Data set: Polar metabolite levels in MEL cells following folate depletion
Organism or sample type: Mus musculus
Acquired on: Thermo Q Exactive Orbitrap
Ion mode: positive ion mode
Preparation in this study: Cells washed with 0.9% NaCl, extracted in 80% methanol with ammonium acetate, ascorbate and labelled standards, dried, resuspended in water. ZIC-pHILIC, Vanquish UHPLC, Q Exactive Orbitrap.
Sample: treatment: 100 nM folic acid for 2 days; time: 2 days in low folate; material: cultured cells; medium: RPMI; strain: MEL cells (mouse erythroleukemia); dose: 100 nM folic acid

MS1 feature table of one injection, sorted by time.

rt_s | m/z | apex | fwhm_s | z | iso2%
465 | 103.955 | 1.0e5 | 44 | - | -
465 | 211.169 | 6.6e4 | 11 | - | -
468 | 229.199 | 1.3e5 | 64 | - | -
468 | 149.013 | 9.9e4 | 41 | - | -
468 | 116.053 | 8.9e4 | 60 | - | -
468 | 269.076 | 7.5e4 | 11 | - | -
468 | 245.113 | 7.2e4 | 9 | - | -
468 | 437.345 | 7.0e4 | 67 | - | -
470 | 273.253 | 3.7e5 | 61 | - | -
470 | 184.073 | 6.9e4 | 9 | - | -
470 | 356.279 | 6.6e4 | 12 | - | -
471 | 369.213 | 1.9e5 | 25 | - | -
472 | 235.128 | 2.2e5 | 14 | - | -
472 | 217.154 | 1.9e5 | 16 | - | -
472 | 174.998 | 9.8e4 | 37 | - | -
473 | 435.208 | 9.7e4 | 24 | - | -
475 | 417.209 | 3.1e5 | 13 | 1 | 11
475 | 224.058 | 2.8e5 | 18 | - | -
475 | 226.180 | 2.5e5 | 74 | - | -
475 | 214.180 | 2.1e5 | 76 | - | -
475 | 330.263 | 1.0e5 | 58 | - | -
475 | 128.953 | 1.0e5 | 44 | - | -
475 | 236.998 | 9.3e4 | 37 | - | -
475 | 146.117 | 8.6e4 | 16 | - | -
475 | 235.913 | 8.2e4 | 30 | - | -
475 | 247.057 | 7.5e4 | 12 | - | -
475 | 233.915 | 7.4e4 | 28 | - | -
475 | 100.112 | 7.1e4 | 41 | - | -
475 | 96.081 | 6.8e4 | 51 | - | -
475 | 83.060 | 6.7e4 | 21 | - | -
477 | 146.980 | 6.1e5 | 58 | - | -
477 | 832.114 | 1.6e5 | 16 | - | -
477 | 253.129 | 1.2e5 | 13 | - | -
477 | 404.130 | 1.1e5 | 22 | - | -
477 | 359.203 | 1.0e5 | 16 | - | -
477 | 222.043 | 9.4e4 | 16 | - | -
477 | 236.014 | 8.5e4 | 25 | - | -
477 | 90.014 | 8.3e4 | 12 | - | -
477 | 162.120 | 8.3e4 | 12 | - | -
477 | 259.238 | 7.9e4 | 44 | - | -
478 | 405.570 | 2.6e5 | 15 | 2 | -
479 | 261.144 | 2.0e5 | 24 | - | -
479 | 436.342 | 1.9e5 | 68 | - | -
479 | 371.113 | 1.9e5 | 12 | 1 | -
479 | 428.275 | 1.3e5 | 61 | - | -
479 | 177.087 | 1.1e5 | 41 | - | -
479 | 324.216 | 1.1e5 | 62 | 1 | -
479 | 460.269 | 9.9e4 | 62 | - | -
479 | 950.598 | 7.9e4 | 9 | - | -
479 | 471.105 | 7.8e4 | 53 | - | -
479 | 171.132 | 7.5e4 | 28 | - | -
479 | 229.093 | 6.6e4 | 12 | - | -
480 | 366.132 | 5.6e5 | 10 | 1 | 2
481 | 257.026 | 1.1e5 | 14 | - | -
481 | 192.080 | 8.7e4 | 21 | - | -
483 | 266.069 | 8.1e5 | 14 | 1 | 6
483 | 350.101 | 7.2e4 | 10 | - | -
484 | 170.129 | 8.4e5 | 32 | - | -
484 | 246.097 | 3.7e5 | 16 | 1 | -
484 | 401.114 | 3.0e5 | 29 | 1 | -
484 | 144.065 | 1.8e5 | 46 | - | -
484 | 358.980 | 1.6e5 | 56 | - | -
484 | 240.108 | 9.4e4 | 9 | - | -
484 | 199.623 | 9.4e4 | 14 | - | -
485 | 362.086 | 1.8e5 | 15 | 1 | -
486 | 198.089 | 6.7e5 | 14 | - | -
486 | 147.022 | 2.7e5 | 25 | - | -
486 | 234.097 | 2.6e5 | 16 | - | -
486 | 89.035 | 1.8e5 | 21 | - | -
486 | 274.187 | 1.7e5 | 17 | 1 | -
486 | 284.135 | 1.0e5 | 17 | - | -
486 | 383.103 | 7.9e4 | 25 | - | -
486 | 398.240 | 7.6e4 | 10 | - | -
486 | 268.139 | 7.0e4 | 9 | - | -
488 | 190.064 | 2.5e5 | 18 | - | -
488 | 218.113 | 2.1e5 | 28 | - | -
491 | 252.053 | 1.1e5 | 14 | - | -
491 | 249.108 | 8.3e4 | 12 | - | -
491 | 248.124 | 8.0e4 | 23 | - | -
493 | 188.035 | 1.7e5 | 12 | - | -
493 | 243.108 | 1.7e5 | 18 | - | -
493 | 245.042 | 1.4e5 | 28 | - | -
493 | 139.018 | 1.3e5 | 55 | - | -
493 | 149.027 | 1.2e5 | 12 | - | -
493 | 355.233 | 1.1e5 | 16 | - | -
493 | 155.045 | 1.0e5 | 16 | - | -
493 | 287.134 | 7.4e4 | 12 | - | -
495 | 172.067 | 6.5e5 | 14 | - | -
495 | 276.195 | 5.1e5 | 63 | - | -
495 | 97.991 | 2.8e5 | 76 | - | -
495 | 236.150 | 2.7e5 | 16 | - | -
495 | 951.044 | 1.7e5 | 18 | - | -
495 | 950.932 | 1.5e5 | 30 | - | -
495 | 218.987 | 7.8e4 | 16 | - | -
495 | 317.145 | 6.9e4 | 12 | - | -
495 | 300.645 | 6.7e4 | 16 | - | -
498 | 224.113 | 1.0e5 | 16 | - | -
500 | 288.119 | 2.8e5 | 22 | 1 | 29
500 | 158.154 | 2.4e5 | 76 | - | -
500 | 951.154 | 1.2e5 | 12 | - | -
502 | 380.112 | 3.4e5 | 12 | 1 | -
502 | 261.108 | 3.2e5 | 12 | 1 | -
502 | 230.027 | 2.8e5 | 62 | - | -
502 | 402.094 | 2.5e5 | 10 | 1 | -
502 | 256.979 | 2.1e5 | 15 | - | -
502 | 243.097 | 2.0e5 | 16 | - | -
502 | 425.169 | 1.8e5 | 9 | 1 | -
502 | 950.822 | 1.8e5 | 30 | - | -
502 | 247.129 | 1.7e5 | 21 | - | -
502 | 429.208 | 1.5e5 | 21 | 1 | -
502 | 289.248 | 1.1e5 | 58 | - | -
502 | 168.077 | 1.1e5 | 25 | - | -
502 | 227.102 | 8.1e4 | 32 | - | -
502 | 373.013 | 7.7e4 | 11 | - | -
502 | 221.113 | 7.3e4 | 16 | - | -
502 | 290.269 | 7.2e4 | 67 | - | -
503 | 273.054 | 8.8e4 | 14 | - | -
505 | 203.103 | 8.5e5 | 16 | 1 | -
505 | 164.995 | 6.7e5 | 14 | - | -
505 | 173.021 | 4.9e5 | 11 | - | -
505 | 234.997 | 3.5e5 | 14 | - | -
505 | 666.132 | 2.9e5 | 16 | 1 | -
505 | 285.013 | 2.8e5 | 10 | - | -
505 | 258.073 | 2.7e5 | 10 | - | -
505 | 98.984 | 2.5e5 | 14 | - | -
505 | 406.132 | 2.1e5 | 23 | 1 | -
505 | 291.021 | 2.0e5 | 13 | - | -
505 | 351.031 | 1.4e5 | 11 | - | -
505 | 123.040 | 1.1e5 | 55 | - | -
505 | 515.090 | 1.0e5 | 8 | - | -
505 | 503.030 | 8.8e4 | 9 | - | -
505 | 362.119 | 8.3e4 | 18 | - | -
507 | 200.164 | 1.7e5 | 74 | - | -
507 | 374.155 | 1.3e5 | 13 | - | -
507 | 596.076 | 9.9e4 | 14 | - | -
507 | 747.608 | 9.6e4 | 32 | - | -
507 | 246.001 | 7.8e4 | 35 | - | -
507 | 464.373 | 7.1e4 | 64 | - | -
507 | 537.072 | 7.1e4 | 9 | - | -
507 | 347.016 | 6.7e4 | 11 | - | -
508 | 330.129 | 1.8e5 | 16 | - | -
508 | 441.155 | 7.0e4 | 16 | - | -
509 | 260.160 | 5.5e5 | 11 | 1 | -
509 | 345.188 | 4.0e5 | 15 | 1 | -
509 | 218.048 | 3.3e5 | 21 | - | -
509 | 358.042 | 2.2e5 | 17 | - | -
509 | 90.055 | 1.7e5 | 11 | - | -
509 | 292.025 | 1.5e5 | 13 | - | -
509 | 146.027 | 1.4e5 | 21 | - | -
509 | 352.117 | 1.3e5 | 19 | - | -
509 | 375.187 | 1.3e5 | 15 | - | -
509 | 372.238 | 1.3e5 | 61 | 1 | -
509 | 419.213 | 1.2e5 | 14 | - | -
509 | 364.135 | 1.1e5 | 52 | - | -
509 | 343.161 | 1.1e5 | 39 | - | -
509 | 285.199 | 9.7e4 | 29 | - | -
509 | 151.096 | 8.9e4 | 62 | - | -
509 | 358.233 | 7.8e4 | 28 | - | -
509 | 185.056 | 7.6e4 | 18 | - | -
509 | 432.237 | 6.9e4 | 67 | - | -
511 | 163.053 | 7.7e5 | 76 | - | -
511 | 106.086 | 3.2e5 | 25 | - | -
511 | 222.998 | 2.5e5 | 16 | - | -
511 | 218.042 | 1.5e5 | 14 | - | -
511 | 167.061 | 1.2e5 | 71 | - | -
511 | 140.995 | 1.1e5 | 14 | - | -
511 | 160.181 | 7.9e4 | 60 | - | -
513 | 284.196 | 6.4e5 | 60 | - | -
513 | 348.140 | 5.4e5 | 13 | 1 | -
513 | 267.072 | 7.0e4 | 29 | - | -
513 | 280.065 | 6.9e4 | 19 | - | -
513 | 298.033 | 6.8e4 | 13 | - | -
514 | 260.171 | 9.5e5 | 11 | - | -
514 | 136.062 | 2.9e5 | 83 | - | -
514 | 339.264 | 2.5e5 | 62 | - | -
514 | 246.073 | 2.2e5 | 14 | - | -
514 | 327.129 | 1.9e5 | 10 | - | -
514 | 289.048 | 1.3e5 | 32 | - | -
514 | 270.119 | 1.1e5 | 15 | - | -
514 | 474.255 | 9.4e4 | 13 | - | -
514 | 295.113 | 9.0e4 | 23 | - | -
514 | 220.064 | 8.8e4 | 11 | - | -
514 | 252.118 | 8.6e4 | 24 | - | -
514 | 372.083 | 7.6e4 | 10 | - | -
514 | 178.123 | 6.9e4 | 28 | - | -
515 | 257.153 | 2.8e5 | 7 | - | -
516 | 401.214 | 7.3e5 | 22 | - | -
516 | 174.087 | 6.0e5 | 18 | - | -
516 | 350.101 | 4.7e5 | 10 | - | -
516 | 194.084 | 4.1e5 | 61 | - | -
516 | 395.159 | 3.5e5 | 8 | 1 | -
516 | 405.197 | 2.9e5 | 17 | - | -
516 | 147.076 | 2.4e5 | 27 | - | -
516 | 236.113 | 1.5e5 | 14 | - | -
516 | 190.071 | 1.4e5 | 11 | - | -
516 | 235.092 | 1.2e5 | 25 | - | -
516 | 137.046 | 1.1e5 | 23 | - | -
516 | 274.187 | 9.3e4 | 8 | - | -
516 | 340.248 | 6.7e4 | 7 | - | -
516 | 759.570 | 6.6e4 | 21 | - | -
517 | 282.118 | 7.1e4 | 11 | - | -
518 | 322.106 | 3.5e5 | 11 | - | -
518 | 192.087 | 2.8e5 | 14 | - | -
518 | 221.077 | 1.6e5 | 9 | - | -
518 | 219.097 | 1.5e5 | 16 | - | -
518 | 168.961 | 1.3e5 | 16 | - | -
518 | 346.124 | 1.2e5 | 11 | - | -
518 | 285.083 | 1.2e5 | 15 | - | -
518 | 345.002 | 1.1e5 | 14 | - | -
518 | 174.076 | 9.9e4 | 16 | - | -
518 | 313.050 | 9.6e4 | 8 | - | -
518 | 341.082 | 9.3e4 | 6 | - | -
518 | 359.092 | 8.4e4 | 9 | - | -
521 | 360.140 | 7.6e5 | 12 | 1 | -
521 | 247.092 | 4.0e5 | 11 | - | -
521 | 313.983 | 2.6e5 | 8 | 1 | -
521 | 215.016 | 2.4e5 | 14 | - | -
521 | 248.016 | 2.3e5 | 16 | - | -
521 | 314.034 | 2.3e5 | 11 | - | -
521 | 233.026 | 2.1e5 | 11 | - | -
521 | 716.024 | 1.9e5 | 11 | - | -
521 | 219.061 | 1.8e5 | 11 | - | -
521 | 248.113 | 1.8e5 | 14 | - | -
521 | 380.048 | 1.8e5 | 8 | - | -
521 | 236.058 | 1.6e5 | 25 | - | -
521 | 402.218 | 1.5e5 | 19 | 1 | -
521 | 343.005 | 1.5e5 | 11 | - | -
521 | 323.000 | 1.4e5 | 11 | - | -
521 | 332.045 | 1.4e5 | 8 | - | -
521 | 258.044 | 1.3e5 | 9 | - | -
521 | 663.453 | 1.2e5 | 9 | - | -
521 | 265.139 | 1.1e5 | 13 | - | -
521 | 426.141 | 1.1e5 | 10 | - | -
521 | 310.310 | 1.0e5 | 12 | - | -
521 | 256.102 | 9.9e4 | 9 | - | -
521 | 425.157 | 9.4e4 | 9 | - | -
521 | 313.175 | 9.0e4 | 76 | - | -
521 | 170.958 | 8.9e4 | 11 | - | -
522 | 474.103 | 2.8e5 | 12 | 1 | -
523 | 148.060 | 8.7e5 | 16 | - | -
523 | 337.160 | 7.9e5 | 11 | 1 | -
523 | 301.074 | 7.7e5 | 10 | - | -
523 | 287.043 | 7.5e5 | 13 | - | -
523 | 228.071 | 7.1e5 | 11 | - | -
523 | 191.066 | 5.0e5 | 16 | - | -
523 | 230.113 | 4.9e5 | 14 | - | -
523 | 111.008 | 4.1e5 | 11 | - | -
523 | 144.029 | 3.2e5 | 14 | - | -
523 | 414.177 | 3.1e5 | 11 | 1 | -
523 | 465.207 | 2.9e5 | 12 | 1 | -
523 | 329.105 | 2.8e5 | 11 | - | -
523 | 231.097 | 2.7e5 | 20 | - | -
523 | 362.101 | 2.7e5 | 10 | - | -
523 | 173.056 | 2.7e5 | 14 | - | -
523 | 314.084 | 2.4e5 | 10 | - | -
523 | 115.957 | 2.4e5 | 20 | - | -
523 | 207.061 | 2.3e5 | 16 | - | -
523 | 128.034 | 2.2e5 | 9 | - | -
523 | 398.109 | 2.1e5 | 5 | - | -
523 | 118.050 | 2.1e5 | 11 | - | -
523 | 157.013 | 1.9e5 | 11 | - | -
523 | 275.135 | 1.8e5 | 15 | - | -
523 | 102.128 | 1.8e5 | 55 | - | -
523 | 176.055 | 1.8e5 | 9 | - | -
523 | 720.018 | 1.6e5 | 11 | - | -
523 | 175.024 | 1.6e5 | 9 | - | -
523 | 189.051 | 1.3e5 | 11 | - | -
523 | 430.229 | 1.3e5 | 9 | - | -
523 | 395.079 | 1.2e5 | 11 | - | -
523 | 252.053 | 1.2e5 | 9 | - | -
523 | 150.112 | 1.1e5 | 74 | - | -
523 | 306.030 | 1.0e5 | 11 | - | -
523 | 413.181 | 9.3e4 | 9 | - | -
523 | 408.079 | 8.6e4 | 9 | - | -
523 | 318.129 | 7.8e4 | 9 | - | -
523 | 266.032 | 6.9e4 | 7 | - | -
523 | 288.005 | 6.6e4 | 5 | - | -
524 | 269.976 | 7.6e4 | 7 | - | -
525 | 292.102 | 9.4e5 | 11 | 1 | -
525 | 707.075 | 8.4e5 | 14 | - | -
525 | 162.076 | 8.2e5 | 9 | - | -
525 | 122.027 | 7.9e5 | 16 | - | -
525 | 224.093 | 7.8e5 | 9 | - | -
525 | 85.028 | 7.6e5 | 9 | - | -
525 | 127.039 | 7.5e5 | 11 | - | -
525 | 163.060 | 5.7e5 | 11 | - | -
525 | 308.091 | 5.4e5 | 16 | - | -
525 | 375.198 | 5.2e5 | 22 | - | -
525 | 144.066 | 4.9e5 | 14 | - | -
525 | 181.038 | 4.1e5 | 11 | - | -
525 | 503.050 | 3.6e5 | 10 | - | -
525 | 191.103 | 3.4e5 | 11 | - | -
525 | 147.029 | 3.1e5 | 9 | - | -
525 | 97.028 | 2.8e5 | 7 | - | -
525 | 289.041 | 2.6e5 | 9 | - | -
525 | 215.066 | 2.5e5 | 9 | - | -
525 | 311.090 | 2.5e5 | 9 | - | -
525 | 607.061 | 2.4e5 | 9 | - | -
525 | 241.031 | 2.4e5 | 9 | - | -
525 | 223.097 | 2.2e5 | 9 | - | -
525 | 80.948 | 1.8e5 | 14 | - | -
525 | 458.224 | 1.7e5 | 11 | - | -
525 | 328.113 | 1.5e5 | 10 | - | -
525 | 582.271 | 1.2e5 | 16 | - | -
525 | 178.071 | 1.2e5 | 11 | - | -
525 | 162.040 | 1.2e5 | 14 | - | -
525 | 344.206 | 1.1e5 | 15 | - | -
525 | 341.044 | 1.1e5 | 7 | - | -
525 | 339.139 | 1.1e5 | 12 | - | -
525 | 339.047 | 1.0e5 | 7 | - | -
525 | 270.064 | 1.0e5 | 10 | - | -
525 | 336.325 | 9.6e4 | 15 | - | -
525 | 351.068 | 9.6e4 | 7 | - | -
525 | 378.150 | 8.9e4 | 7 | - | -
525 | 281.175 | 8.4e4 | 5 | - | -
525 | 320.081 | 8.0e4 | 9 | - | -
525 | 295.059 | 8.0e4 | 11 | - | -
525 | 256.175 | 7.5e4 | 7 | - | -
525 | 398.058 | 7.2e4 | 5 | - | -
525 | 452.044 | 7.2e4 | 7 | - | -
525 | 256.821 | 7.1e4 | 7 | - | -
525 | 341.008 | 7.1e4 | 14 | - | -
525 | 404.102 | 7.0e4 | 7 | - | -
525 | 371.326 | 7.0e4 | 7 | - | -
525 | 337.050 | 6.7e4 | 7 | - | -
526 | 342.044 | 8.5e5 | 14 | - | -
526 | 393.050 | 5.5e5 | 11 | - | -
526 | 386.146 | 3.6e5 | 9 | - | -
526 | 384.150 | 1.7e5 | 17 | - | -
527 | 499.056 | 9.4e5 | 9 | - | -
527 | 497.059 | 7.4e5 | 16 | - | -
527 | 283.049 | 7.1e5 | 14 | - | -
527 | 214.032 | 6.8e5 | 23 | - | -
527 | 219.026 | 5.7e5 | 11 | - | -
527 | 391.053 | 5.4e5 | 11 | - | -
527 | 330.139 | 5.0e5 | 18 | - | -
527 | 721.054 | 4.4e5 | 11 | - | -
527 | 307.026 | 3.9e5 | 11 | - | -
527 | 450.047 | 3.5e5 | 11 | - | -
527 | 229.081 | 3.4e5 | 18 | - | -
527 | 395.047 | 3.3e5 | 11 | - | -
527 | 552.058 | 3.2e5 | 9 | - | -
527 | 389.056 | 2.9e5 | 10 | - | -
527 | 335.094 | 2.7e5 | 6 | - | -
527 | 79.229 | 2.7e5 | 11 | - | -
527 | 329.005 | 2.4e5 | 11 | - | -
527 | 79.451 | 2.3e5 | 11 | - | -
527 | 332.094 | 2.2e5 | 9 | - | -
527 | 220.081 | 2.2e5 | 9 | - | -
527 | 495.062 | 2.1e5 | 11 | - | -
527 | 355.171 | 2.1e5 | 8 | - | -
527 | 207.097 | 2.1e5 | 11 | - | -
527 | 79.228 | 1.7e5 | 14 | - | -
527 | 466.056 | 1.6e5 | 5 | - | -
527 | 458.237 | 1.6e5 | 8 | - | -
527 | 358.170 | 1.5e5 | 6 | - | -
527 | 329.118 | 1.4e5 | 5 | - | -
527 | 488.234 | 1.3e5 | 5 | - | -
527 | 351.113 | 1.1e5 | 7 | - | -
527 | 412.105 | 1.1e5 | 9 | - | -
527 | 323.108 | 1.0e5 | 7 | - | -
527 | 453.147 | 9.6e4 | 7 | - | -
529 | 518.039 | 6.0e5 | 6 | - | -
530 | 187.070 | 5.0e5 | 9 | - | -
530 | 98.984 | 4.9e5 | 7 | - | -
530 | 414.064 | 4.8e5 | 6 | - | -
530 | 422.050 | 4.7e5 | 6 | - | -
530 | 402.093 | 4.0e5 | 10 | - | -
530 | 164.091 | 3.8e5 | 11 | - | -
530 | 457.125 | 3.5e5 | 6 | - | -
530 | 344.041 | 2.5e5 | 11 | - | -
530 | 284.113 | 2.5e5 | 6 | - | -
530 | 412.117 | 2.0e5 | 7 | - | -
530 | 416.225 | 1.9e5 | 11 | - | -
531 | 524.136 | 6.4e5 | 7 | - | -
532 | 157.074 | 8.1e5 | 9 | - | -
532 | 468.141 | 5.1e5 | 6 | - | -
532 | 71.073 | 4.9e5 | 11 | - | -
532 | 292.156 | 4.5e5 | 8 | - | -
532 | 107.065 | 4.3e5 | 11 | - | -
532 | 78.067 | 3.9e5 | 11 | - | -
532 | 469.197 | 3.4e5 | 14 | - | -
532 | 350.121 | 3.1e5 | 17 | - | -
532 | 457.139 | 2.8e5 | 9 | - | -
532 | 454.144 | 2.7e5 | 5 | - | -
532 | 503.130 | 2.2e5 | 9 | - | -
533 | 385.153 | 5.6e5 | 9 | - | -
533 | 305.084 | 5.2e5 | 8 | - | -
533 | 517.217 | 3.8e5 | 9 | - | -
533 | 277.084 | 3.4e5 | 11 | - | -
533 | 286.110 | 7.8e4 | 9 | - | -
534 | 188.176 | 8.8e5 | 29 | - | -
534 | 344.073 | 5.8e5 | 14 | - | -
534 | 522.202 | 4.9e5 | 9 | - | -
534 | 270.110 | 3.9e5 | 16 | - | -
535 | 261.166 | 6.6e5 | 18 | - | -
535 | 261.174 | 5.3e5 | 18 | - | -
536 | 98.984 | 7.7e5 | 11 | - | -
536 | 260.040 | 4.1e5 | 9 | - | -
536 | 256.201 | 4.1e5 | 10 | - | -
